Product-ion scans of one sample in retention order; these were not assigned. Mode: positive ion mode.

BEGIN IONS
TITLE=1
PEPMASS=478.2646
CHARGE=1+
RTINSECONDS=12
146.1122 3
155.0702 81
156.0756 12
173.0809 21
217.1109 15
218.1131 3
230.9404 3
240.9957 3
311.7768 3
389.1880 13
390.1883 3
433.2066 100
434.2092 27
478.2641 70
END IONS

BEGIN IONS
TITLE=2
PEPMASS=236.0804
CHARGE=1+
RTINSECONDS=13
111.0456 5
129.0560 4
155.0701 31
163.0276 14
169.9328 20
173.0811 8
183.9148 23
185.9279 7
193.1003 7
201.9226 28
203.9384 23
213.8936 4
213.9225 100
214.0889 11
214.9262 7
219.9366 13
231.9334 19
236.0804 34
END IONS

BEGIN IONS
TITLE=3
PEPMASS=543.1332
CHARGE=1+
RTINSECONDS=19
112.8960 100
114.8933 45
116.8925 6
122.9261 9
180.9070 4
196.8808 24
201.9338 13
212.8518 69
214.8499 12
222.9916 6
240.8866 4
276.8225 5
292.7909 6
320.8137 5
336.7802 6
352.7554 10
370.7711 4
543.1320 47
END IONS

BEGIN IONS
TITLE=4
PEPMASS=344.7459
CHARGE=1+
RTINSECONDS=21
112.8960 31
114.8933 8
180.9044 2
196.8780 22
198.8759 5
201.9334 3
212.8519 100
214.8499 12
224.9089 2
END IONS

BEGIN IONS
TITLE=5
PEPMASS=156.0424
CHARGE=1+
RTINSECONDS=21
83.0609 4
84.0812 2
84.9601 3
93.0451 3
95.0607 7
100.0760 10
110.0715 100
111.0555 6
111.0748 7
112.0759 3
112.0998 3
113.0712 3
114.0915 3
115.0993 5
130.0629 3
139.0863 3
140.0705 4
156.0420 21
END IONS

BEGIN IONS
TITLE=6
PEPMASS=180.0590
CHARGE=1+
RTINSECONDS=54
111.9686 5
121.0666 1
121.0775 1
123.0932 1
124.0506 26
129.9805 2
130.9835 1
138.0677 1
139.9839 1
142.0611 11
147.0789 2
149.0711 2
158.9789 1
163.0522 2
165.0355 5
174.9847 3
176.9818 1
180.0589 100
END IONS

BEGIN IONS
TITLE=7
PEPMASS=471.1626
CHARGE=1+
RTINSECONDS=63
86.0974 10
103.0766 6
133.0623 24
471.1623 100
END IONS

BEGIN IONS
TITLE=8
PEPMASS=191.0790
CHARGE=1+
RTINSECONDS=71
83.0505 11
101.0601 34
105.9645 15
107.9603 9
111.0443 28
116.9664 51
129.0548 22
139.9821 70
147.0917 15
149.0710 65
155.0702 27
163.0276 11
167.9770 100
168.9801 9
173.0810 76
175.0528 17
175.0891 16
191.0818 26
END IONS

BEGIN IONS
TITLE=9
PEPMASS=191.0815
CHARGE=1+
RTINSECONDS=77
83.0497 20
101.0601 44
105.9634 17
107.9602 8
111.0443 44
116.9678 47
129.0547 31
133.0647 11
139.9821 61
149.0709 49
155.0702 39
163.0302 7
167.9769 98
168.9802 12
173.0808 100
174.0869 11
175.0505 12
191.0814 23
END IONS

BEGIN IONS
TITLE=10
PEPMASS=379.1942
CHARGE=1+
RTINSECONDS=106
86.9811 1
109.0300 1
110.0723 2
173.1300 1
217.1086 1
232.1422 2
379.1933 100
END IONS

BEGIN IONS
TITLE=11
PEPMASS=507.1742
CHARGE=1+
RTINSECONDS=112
145.0168 3
163.0276 21
181.0382 6
273.0642 100
274.0673 13
291.0748 37
292.0781 5
507.1744 2
END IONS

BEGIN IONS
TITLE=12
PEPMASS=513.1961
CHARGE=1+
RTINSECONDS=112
151.0341 19
173.0185 6
173.0807 3
187.0080 2
213.0233 2
253.0547 3
257.0500 15
257.0989 13
258.0518 3
259.0751 6
279.0812 100
280.0845 12
385.0966 3
END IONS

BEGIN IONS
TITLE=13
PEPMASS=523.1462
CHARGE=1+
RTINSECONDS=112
116.9634 2
134.9740 2
160.9893 3
179.0000 26
271.0260 15
272.0289 2
273.0641 3
288.0285 18
289.0364 100
290.0392 15
291.0379 7
306.0392 4
307.0447 3
END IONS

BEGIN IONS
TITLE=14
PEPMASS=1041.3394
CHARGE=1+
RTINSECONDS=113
151.0362 10
279.0814 32
295.0457 39
313.0571 39
335.0387 76
423.0945 42
445.0747 28
463.0859 90
464.0907 14
467.0583 21
485.0685 16
551.1384 84
552.1417 20
573.1204 96
574.1244 26
701.1670 100
702.1710 30
807.2332 12
END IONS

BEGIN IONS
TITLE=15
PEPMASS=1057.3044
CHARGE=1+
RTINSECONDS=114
151.0363 17
173.0202 2
279.0813 74
280.0901 9
301.0628 21
311.0171 17
429.1108 21
430.1174 5
439.0632 33
440.0724 3
461.0457 19
479.0696 3
483.0369 2
567.1102 21
568.1194 3
589.0931 100
590.0952 30
591.1042 2
END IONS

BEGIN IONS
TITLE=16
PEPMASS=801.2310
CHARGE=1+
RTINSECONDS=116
151.0342 15
173.0189 3
179.0021 5
257.0536 4
271.0298 4
279.0533 6
279.0812 100
280.0844 11
289.0360 13
311.0242 5
439.0702 4
566.1169 6
567.1105 49
568.1144 14
END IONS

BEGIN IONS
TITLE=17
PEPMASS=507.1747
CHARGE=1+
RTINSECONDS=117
163.0277 19
181.0381 5
273.0643 100
274.0674 13
291.0748 38
292.0781 5
507.1744 2
END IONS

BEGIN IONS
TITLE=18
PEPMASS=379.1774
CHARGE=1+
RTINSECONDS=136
123.0924 1
188.0796 5
214.0586 3
336.1461 2
362.1223 12
362.1627 1
363.1242 3
379.1755 100
END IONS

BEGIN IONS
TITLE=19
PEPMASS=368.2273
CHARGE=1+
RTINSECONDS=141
89.0611 12
103.0404 6
108.0813 10
111.0457 10
117.0564 7
151.0865 60
152.0901 17
155.0724 23
173.0809 26
199.0983 5
217.1069 100
218.1110 13
239.0888 58
240.0950 3
258.9700 8
261.1350 11
347.1308 5
348.1382 7
END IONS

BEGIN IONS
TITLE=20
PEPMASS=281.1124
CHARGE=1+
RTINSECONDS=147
89.0602 31
91.0395 3
106.0655 3
107.0706 32
147.0553 6
149.0709 9
175.0502 25
176.0533 3
192.0768 7
193.0610 4
193.0971 38
194.1004 5
219.0763 100
220.0796 15
237.0868 53
238.0900 8
239.0888 14
240.0921 4
END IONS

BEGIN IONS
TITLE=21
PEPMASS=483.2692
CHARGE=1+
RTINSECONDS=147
83.0861 19
121.0761 2
123.0918 2
149.0709 12
167.0814 100
168.0850 9
193.0970 3
249.1595 12
END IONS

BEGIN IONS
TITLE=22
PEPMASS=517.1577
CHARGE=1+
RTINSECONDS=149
229.0379 2
273.0641 3
301.0591 100
302.0626 14
319.0697 33
320.0734 5
END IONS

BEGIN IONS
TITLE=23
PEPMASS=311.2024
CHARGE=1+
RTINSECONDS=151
83.0861 20
89.0602 3
101.0601 5
103.0757 49
104.0789 4
147.1016 8
149.0708 6
149.1072 13
166.0733 3
167.0814 6
167.1178 5
175.0864 10
193.0970 23
194.1004 3
211.1075 100
212.1111 14
236.0807 5
293.1860 3
END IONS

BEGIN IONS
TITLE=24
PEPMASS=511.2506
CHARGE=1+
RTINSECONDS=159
511.2513 100
END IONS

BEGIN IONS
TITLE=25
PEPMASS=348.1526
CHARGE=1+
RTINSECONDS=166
89.0601 2
123.0918 1
155.0701 1
157.0837 3
175.0450 5
188.0793 25
189.0827 3
214.0586 3
232.0690 50
233.0725 6
331.1255 3
348.1528 100
END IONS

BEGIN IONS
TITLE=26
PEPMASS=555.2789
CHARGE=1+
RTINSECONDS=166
98.0615 2
120.0809 6
126.0549 3
163.0296 1
167.1199 1
193.0998 2
195.1156 4
219.1495 3
244.1454 2
276.0693 2
276.1934 4
279.1335 6
280.1418 1
292.1700 3
376.1935 2
389.2172 4
390.2288 1
555.2773 100
END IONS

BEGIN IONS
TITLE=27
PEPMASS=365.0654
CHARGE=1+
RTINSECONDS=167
84.9602 7
89.0603 3
100.9913 7
119.0017 18
123.0919 4
137.0121 9
145.0169 8
155.0700 2
163.0277 100
164.0310 6
181.0382 28
191.0225 94
192.0262 6
209.0331 19
365.0652 28
END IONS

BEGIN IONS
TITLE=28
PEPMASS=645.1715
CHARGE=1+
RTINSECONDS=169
84.9599 3
100.9912 3
119.0017 7
137.0121 4
145.0169 6
163.0276 64
164.0311 3
181.0381 18
191.0226 100
192.0260 6
209.0331 19
365.0652 92
366.0685 17
383.0758 18
384.0789 3
599.2935 2
END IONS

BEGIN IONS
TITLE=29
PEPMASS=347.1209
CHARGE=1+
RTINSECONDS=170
89.0602 1
175.0450 1
188.0822 1
232.0692 1
303.1308 1
347.1211 100
END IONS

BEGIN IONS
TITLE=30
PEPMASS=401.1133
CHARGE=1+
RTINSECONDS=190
89.0602 12
103.0758 17
119.0018 4
133.0860 8
145.0170 4
147.1017 6
163.0277 37
177.1120 2
181.0382 10
255.0535 4
273.0643 100
274.0676 14
291.0749 35
292.0782 4
385.2417 2
401.1119 34
END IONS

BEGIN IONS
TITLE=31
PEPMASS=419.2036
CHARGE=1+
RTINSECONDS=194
123.0933 10
149.0727 4
152.0594 10
155.0723 4
161.0672 4
216.0831 100
217.0884 4
END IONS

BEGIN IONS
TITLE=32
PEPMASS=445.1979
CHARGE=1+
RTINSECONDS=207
89.0602 7
103.0757 9
106.0655 6
108.0686 6
123.0918 100
124.0953 8
131.1067 2
133.0860 2
147.1016 3
149.0710 39
150.0744 4
271.1552 9
297.1343 9
298.1379 2
323.1136 5
445.1969 5
END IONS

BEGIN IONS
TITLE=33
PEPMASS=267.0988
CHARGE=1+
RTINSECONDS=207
83.0497 5
111.0445 5
138.0343 13
147.0379 7
149.0730 5
155.0703 21
159.0492 4
160.0455 10
163.0299 8
173.0807 3
175.0503 12
181.0624 6
193.0608 22
203.0753 100
204.0764 4
205.0162 4
207.0540 9
249.0422 4
END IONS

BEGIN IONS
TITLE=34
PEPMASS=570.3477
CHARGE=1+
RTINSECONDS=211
83.0497 9
89.0602 34
99.0444 7
111.0443 20
129.0547 8
133.0860 16
137.0597 8
155.0702 100
156.0736 20
173.0808 53
174.0842 11
217.1069 26
218.1104 6
261.1330 25
262.1365 8
305.1591 10
525.2903 7
570.3481 25
END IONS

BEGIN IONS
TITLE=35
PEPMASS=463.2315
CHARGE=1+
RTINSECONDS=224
108.0697 1
111.0444 1
123.0918 14
124.0953 1
149.0709 4
155.0702 1
167.0814 2
173.0808 1
217.1075 1
219.0762 1
268.0833 6
271.1551 2
273.1012 2
297.1396 1
305.1531 1
315.1460 1
349.1368 1
463.2303 100
END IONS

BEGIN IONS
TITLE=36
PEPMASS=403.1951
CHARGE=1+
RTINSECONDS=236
83.0497 10
111.0443 19
113.0600 3
115.0756 4
127.0754 6
129.0547 5
143.0703 3
155.0702 100
156.0736 11
187.0964 21
188.0998 2
359.1696 3
403.1893 14
END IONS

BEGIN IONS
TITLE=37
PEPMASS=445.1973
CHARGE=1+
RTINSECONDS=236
89.0602 3
103.0757 4
106.0655 5
108.0685 6
123.0918 100
124.0953 8
149.0709 35
150.0745 3
271.1551 8
297.1344 11
298.1375 2
323.1136 5
445.1977 5
END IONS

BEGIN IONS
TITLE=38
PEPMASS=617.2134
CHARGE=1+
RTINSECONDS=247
87.0446 4
103.0757 20
147.1016 6
163.0276 20
181.0382 5
251.0799 90
252.0833 9
255.0536 7
273.0642 57
274.0676 6
291.0749 16
317.0905 5
339.1110 5
361.1165 29
362.1200 5
489.1640 46
490.1674 10
617.2112 100
END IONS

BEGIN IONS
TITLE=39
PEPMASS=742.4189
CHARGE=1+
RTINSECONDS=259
83.0497 7
89.0602 26
111.0443 17
129.0547 6
133.0859 12
137.0596 8
155.0702 100
156.0735 16
173.0808 39
174.0843 6
199.0965 6
217.1069 29
261.1329 13
389.1803 11
433.2064 9
477.2326 7
697.3641 6
742.4221 18
END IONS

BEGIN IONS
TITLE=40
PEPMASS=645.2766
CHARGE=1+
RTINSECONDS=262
89.0602 16
107.0706 26
111.0443 31
149.0709 83
155.0702 100
173.0808 42
175.0502 14
175.0864 13
193.0971 57
213.1021 19
217.1069 91
219.0762 98
259.1075 44
261.1331 15
281.1131 23
323.1137 24
365.1704 54
366.1737 13
END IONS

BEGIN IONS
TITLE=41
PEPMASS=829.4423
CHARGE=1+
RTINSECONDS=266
83.0497 7
87.0446 5
89.0602 31
111.0443 17
127.0755 5
129.0547 5
133.0860 15
137.0597 9
155.0702 100
156.0736 8
173.0808 39
181.0858 5
199.0963 6
217.1069 26
261.1331 14
389.1803 8
433.2067 8
477.2327 5
END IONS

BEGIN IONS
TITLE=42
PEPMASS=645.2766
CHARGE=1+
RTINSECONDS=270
89.0602 11
107.0705 18
111.0443 25
149.0709 57
155.0702 100
156.0735 9
173.0808 30
175.0864 9
193.0971 47
217.1069 51
219.0762 79
220.0795 11
241.0968 11
259.1075 24
281.1129 19
365.1703 47
366.1736 11
645.2761 11
END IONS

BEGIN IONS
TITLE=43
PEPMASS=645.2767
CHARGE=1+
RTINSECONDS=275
89.0602 11
107.0706 17
111.0443 26
149.0709 58
155.0702 100
156.0737 9
173.0809 30
175.0864 9
193.0971 45
217.1070 47
219.0763 80
220.0796 10
241.0969 10
259.1075 22
281.1130 17
365.1704 43
366.1734 11
645.2760 11
END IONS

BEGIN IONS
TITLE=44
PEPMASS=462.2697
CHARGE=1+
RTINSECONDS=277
101.0580 5
103.0738 3
111.0422 19
111.0507 3
129.0525 10
147.0630 3
155.0679 51
173.0808 50
183.1016 4
199.0964 3
201.1120 4
217.1070 39
227.1278 5
345.1541 21
373.1857 3
417.2117 100
418.2171 3
462.2670 24
END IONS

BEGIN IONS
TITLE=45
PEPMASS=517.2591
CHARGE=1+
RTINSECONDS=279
83.0497 8
89.0602 31
102.0918 8
103.0757 29
111.0444 37
113.0600 8
121.1013 12
133.0860 18
147.1017 8
149.0961 45
155.0702 100
156.0736 9
173.0808 36
177.0909 10
217.1069 29
239.1278 12
289.0365 12
517.2657 27
END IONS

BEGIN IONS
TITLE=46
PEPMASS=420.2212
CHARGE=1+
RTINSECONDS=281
83.0497 15
101.0601 15
111.0443 50
112.0477 20
129.0547 27
130.0581 11
147.0651 9
155.0702 100
156.0736 56
157.0752 42
173.0809 74
174.0842 47
175.0858 43
217.1069 31
218.1104 30
219.1121 35
347.1595 25
420.2197 17
END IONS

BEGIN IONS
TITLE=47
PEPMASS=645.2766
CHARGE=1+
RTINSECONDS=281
89.0602 12
107.0706 22
111.0443 31
149.0710 64
155.0702 100
173.0809 37
175.0503 10
175.0865 11
193.0972 51
213.1021 10
217.1070 64
219.0763 92
220.0796 12
259.1075 34
281.1130 19
323.1135 12
365.1704 46
366.1737 10
END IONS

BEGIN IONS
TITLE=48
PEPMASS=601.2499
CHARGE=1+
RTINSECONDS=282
89.0602 9
103.0758 10
111.0443 19
149.0710 39
155.0702 100
156.0736 10
173.0809 32
175.0865 15
193.0972 62
217.1070 28
219.0763 87
220.0797 13
259.1118 14
261.1334 21
321.1440 19
365.1709 13
435.1760 19
601.2476 9
END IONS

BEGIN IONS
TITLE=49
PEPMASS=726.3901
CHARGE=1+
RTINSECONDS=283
83.0505 6
111.0443 28
115.0756 9
129.0548 11
143.0703 12
155.0702 100
156.0737 7
161.0808 17
173.0808 28
187.0965 52
217.1070 43
249.1331 12
261.1332 15
389.1805 7
403.1962 15
433.2068 49
434.2102 7
649.3076 6
END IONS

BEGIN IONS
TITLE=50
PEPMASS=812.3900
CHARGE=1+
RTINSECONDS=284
83.0497 5
111.0443 20
129.0547 6
155.0703 100
156.0737 8
173.0809 69
174.0842 5
199.0965 4
217.1070 56
218.1103 6
261.1333 5
345.1539 6
389.1803 18
433.2068 31
434.2102 8
561.2545 5
605.2814 4
649.3066 8
END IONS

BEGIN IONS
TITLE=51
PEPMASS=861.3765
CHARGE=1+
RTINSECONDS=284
107.0707 7
111.0443 23
149.0709 38
155.0702 100
156.0736 8
173.0808 29
175.0502 9
175.0865 11
193.0971 32
213.1021 16
217.1069 40
219.0763 44
259.1076 33
261.1331 8
323.1133 9
365.1705 21
433.2066 14
861.3733 19
END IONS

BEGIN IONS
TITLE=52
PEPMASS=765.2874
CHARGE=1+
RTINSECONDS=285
130.1592 5
155.0701 6
163.0276 18
251.0799 100
252.0834 8
255.0538 14
273.0643 49
274.0674 6
287.0799 9
291.0748 7
305.0907 11
317.0907 7
361.1167 96
362.1200 15
397.1167 20
471.1533 35
472.1581 9
687.2537 5
END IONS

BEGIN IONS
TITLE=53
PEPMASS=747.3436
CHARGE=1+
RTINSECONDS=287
89.0602 3
103.0756 3
111.0456 4
123.0919 2
149.0708 3
155.0702 11
173.0812 4
187.0964 3
193.0968 2
215.1175 3
217.1103 5
218.1137 2
219.0765 6
220.0801 3
233.1283 3
259.1116 3
408.1451 4
747.3443 100
END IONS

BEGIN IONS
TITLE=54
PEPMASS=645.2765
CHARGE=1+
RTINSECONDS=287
89.0602 13
107.0705 25
111.0443 35
149.0709 78
155.0702 98
173.0808 47
175.0503 15
175.0863 14
193.0970 57
213.1020 17
217.1069 88
219.0762 100
220.0795 13
259.1075 45
261.1331 12
281.1131 22
323.1135 24
365.1704 47
END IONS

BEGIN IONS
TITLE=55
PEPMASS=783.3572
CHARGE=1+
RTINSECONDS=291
83.0497 11
99.0445 12
111.0443 48
129.0547 23
149.0710 23
155.0702 100
173.0808 56
185.0809 18
193.0971 13
217.1069 51
229.1068 12
259.1075 29
365.1701 14
401.1807 27
433.2064 12
617.2805 26
618.2841 11
783.3568 16
END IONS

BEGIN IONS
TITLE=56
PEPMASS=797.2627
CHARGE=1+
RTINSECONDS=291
87.0446 4
155.0702 14
163.0277 10
173.0807 3
181.0383 3
217.1067 4
251.0800 86
252.0834 8
255.0536 5
273.0642 21
291.0750 5
317.0901 6
361.1167 100
362.1202 16
433.2059 3
471.1535 22
472.1567 5
577.2169 4
END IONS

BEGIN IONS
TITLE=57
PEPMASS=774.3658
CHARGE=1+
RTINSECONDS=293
89.0602 8
111.0443 21
155.0702 100
156.0737 10
173.0808 38
217.1069 42
218.1139 6
219.0764 62
220.0833 10
261.1331 30
281.1129 12
325.1389 9
389.1812 8
418.1623 12
433.2062 17
435.1745 10
477.2319 17
757.3427 7
END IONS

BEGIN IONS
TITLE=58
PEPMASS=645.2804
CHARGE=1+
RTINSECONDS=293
111.0443 4
149.0709 3
155.0702 31
156.0737 2
163.0277 2
173.0808 3
181.0620 3
193.0971 2
217.1069 3
219.0762 3
236.0806 3
251.0800 11
258.0934 2
273.0643 7
322.1168 10
344.1302 100
345.1328 5
361.1165 4
END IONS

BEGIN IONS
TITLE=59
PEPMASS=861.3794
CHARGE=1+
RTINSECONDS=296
107.0705 8
111.0443 23
149.0709 39
155.0702 100
156.0736 8
173.0808 30
175.0502 9
175.0866 10
193.0971 32
213.1020 11
217.1069 40
219.0763 44
241.0969 7
259.1075 36
261.1332 8
323.1135 9
365.1703 24
433.2065 15
END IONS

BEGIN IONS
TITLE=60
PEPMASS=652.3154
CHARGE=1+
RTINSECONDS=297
83.0497 10
101.0600 3
111.0443 22
112.0476 7
127.0754 6
129.0546 3
155.0701 100
156.0735 47
157.0751 20
158.0779 3
173.0807 21
174.0841 11
175.0862 5
217.1068 20
218.1102 13
219.1121 9
607.2858 3
652.3143 7
END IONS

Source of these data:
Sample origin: Homo sapiens
MS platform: Q Exactive
Preparation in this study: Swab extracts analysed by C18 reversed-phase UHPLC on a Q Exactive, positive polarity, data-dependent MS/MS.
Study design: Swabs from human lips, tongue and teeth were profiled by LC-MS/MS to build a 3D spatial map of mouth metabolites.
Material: mouth swab
Method: C18 RP-UHPLC, Q Exactive, positive mode
Dataset: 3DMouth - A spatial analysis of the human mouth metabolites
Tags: Human, Swab, Mouth, Teeth
Accession: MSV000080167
